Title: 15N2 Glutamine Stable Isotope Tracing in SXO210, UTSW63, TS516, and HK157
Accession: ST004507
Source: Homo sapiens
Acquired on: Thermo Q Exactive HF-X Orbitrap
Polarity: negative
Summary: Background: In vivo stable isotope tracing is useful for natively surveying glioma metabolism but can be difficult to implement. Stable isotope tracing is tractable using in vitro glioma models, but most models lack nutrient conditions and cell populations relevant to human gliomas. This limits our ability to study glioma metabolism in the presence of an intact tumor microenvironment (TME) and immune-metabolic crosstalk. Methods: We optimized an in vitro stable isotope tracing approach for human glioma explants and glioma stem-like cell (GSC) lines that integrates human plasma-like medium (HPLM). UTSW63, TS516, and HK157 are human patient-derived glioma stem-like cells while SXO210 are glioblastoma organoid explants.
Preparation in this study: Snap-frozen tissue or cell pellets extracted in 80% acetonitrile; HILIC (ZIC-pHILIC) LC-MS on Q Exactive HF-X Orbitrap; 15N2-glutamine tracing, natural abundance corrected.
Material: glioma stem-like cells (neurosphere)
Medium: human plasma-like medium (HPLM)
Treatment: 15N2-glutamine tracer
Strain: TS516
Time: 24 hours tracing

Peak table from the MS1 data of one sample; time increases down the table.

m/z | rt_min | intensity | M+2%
194.940 | 5.04 | 4.7e4 | -
204.970 | 5.06 | 2.3e5 | -
276.853 | 5.06 | 3.9e4 | -
342.882 | 5.08 | 8.7e4 | -
270.942 | 5.08 | 8.4e4 | -
178.934 | 5.08 | 5.5e4 | -
392.880 | 5.08 | 4.2e4 | -
204.913 | 5.10 | 2.5e5 | -
220.887 | 5.10 | 2.4e5 | -
260.879 | 5.10 | 9.7e4 | -
318.864 | 5.10 | 7.6e4 | -
292.917 | 5.10 | 6.0e4 | -
114.980 | 5.10 | 4.9e4 | -
115.040 | 5.12 | 3.3e5 | -
116.972 | 5.12 | 2.3e5 | -
408.854 | 5.12 | 4.7e4 | -
87.045 | 5.14 | 8.3e5 | -
181.015 | 5.14 | 1.3e5 | -
141.048 | 5.14 | 1.0e5 | -
180.952 | 5.14 | 1.0e5 | -
385.114 | 5.14 | 7.2e4 | -
238.910 | 5.14 | 6.5e4 | -
358.857 | 5.14 | 5.6e4 | -
278.903 | 5.14 | 4.6e4 | -
304.888 | 5.14 | 4.1e4 | -
330.901 | 5.14 | 3.9e4 | -
87.009 | 5.16 | 4.7e5 | -
220.944 | 5.16 | 3.5e5 | -
302.890 | 5.16 | 2.0e5 | -
118.969 | 5.16 | 7.7e4 | -
326.909 | 5.16 | 7.5e4 | -
239.113 | 5.16 | 5.8e4 | -
400.867 | 5.18 | 7.0e4 | -
384.986 | 5.18 | 5.3e4 | -
286.916 | 5.20 | 1.9e5 | -
168.993 | 5.20 | 6.2e4 | -
104.043 | 5.20 | 4.2e4 | -
222.885 | 5.20 | 3.9e4 | -
141.047 | 5.24 | 8.9e4 | -
172.098 | 5.26 | 2.5e5 | -
169.011 | 5.26 | 1.2e5 | -
190.993 | 5.26 | 7.0e4 | -
206.967 | 5.26 | 6.1e4 | -
230.929 | 5.26 | 5.0e4 | -
184.985 | 5.26 | 4.1e4 | -
110.036 | 5.28 | 5.8e5 | -
169.031 | 5.28 | 1.0e5 | -
93.046 | 5.28 | 9.0e4 | -
262.060 | 5.28 | 6.8e4 | -
246.903 | 5.28 | 4.0e4 | -
286.104 | 5.30 | 1.9e5 | -
122.022 | 5.30 | 8.0e4 | -
308.086 | 5.30 | 7.8e4 | -
125.025 | 5.30 | 6.5e4 | -
137.996 | 5.30 | 6.4e4 | -
87.010 | 5.32 | 5.6e4 | -
132.946 | 5.34 | 4.7e4 | -
140.985 | 5.36 | 1.3e5 | -
352.938 | 5.36 | 4.2e4 | -
384.893 | 5.37 | 1.2e5 | -
230.045 | 5.39 | 1.4e5 | -
248.057 | 5.39 | 7.5e4 | -
168.994 | 5.39 | 5.2e4 | -
408.912 | 5.39 | 4.5e4 | -
164.071 | 5.41 | 3.2e5 | -
223.093 | 5.41 | 1.1e5 | -
199.049 | 5.41 | 7.0e4 | -
424.886 | 5.41 | 4.9e4 | -
302.947 | 5.43 | 1.7e5 | -
318.921 | 5.43 | 1.5e5 | -
163.072 | 5.43 | 1.4e5 | -
440.859 | 5.43 | 4.6e4 | -
482.870 | 5.43 | 4.4e4 | -
374.920 | 5.43 | 4.3e4 | -
164.010 | 5.45 | 8.0e5 | -
236.918 | 5.45 | 1.6e5 | -
141.048 | 5.45 | 1.5e5 | -
141.012 | 5.45 | 1.0e5 | -
368.919 | 5.45 | 1.0e5 | -
156.993 | 5.45 | 7.5e4 | -
352.945 | 5.45 | 4.3e4 | -
181.009 | 5.47 | 2.7e5 | -
173.082 | 5.47 | 7.2e4 | -
214.015 | 5.47 | 5.8e4 | -
466.896 | 5.47 | 5.8e4 | -
132.012 | 5.49 | 1.5e5 | -
196.983 | 5.49 | 8.3e4 | -
178.051 | 5.51 | 1.5e5 | -
368.013 | 5.51 | 5.9e4 | -
229.042 | 5.51 | 5.6e4 | -
216.990 | 5.51 | 5.1e4 | -
246.074 | 5.53 | 7.0e5 | -
166.054 | 5.53 | 5.4e5 | -
249.049 | 5.53 | 3.6e5 | -
262.048 | 5.53 | 1.8e5 | -
147.045 | 5.53 | 1.7e5 | -
254.961 | 5.53 | 1.4e5 | -
204.064 | 5.53 | 1.3e5 | -
222.030 | 5.53 | 1.1e5 | -
351.132 | 5.53 | 8.4e4 | -
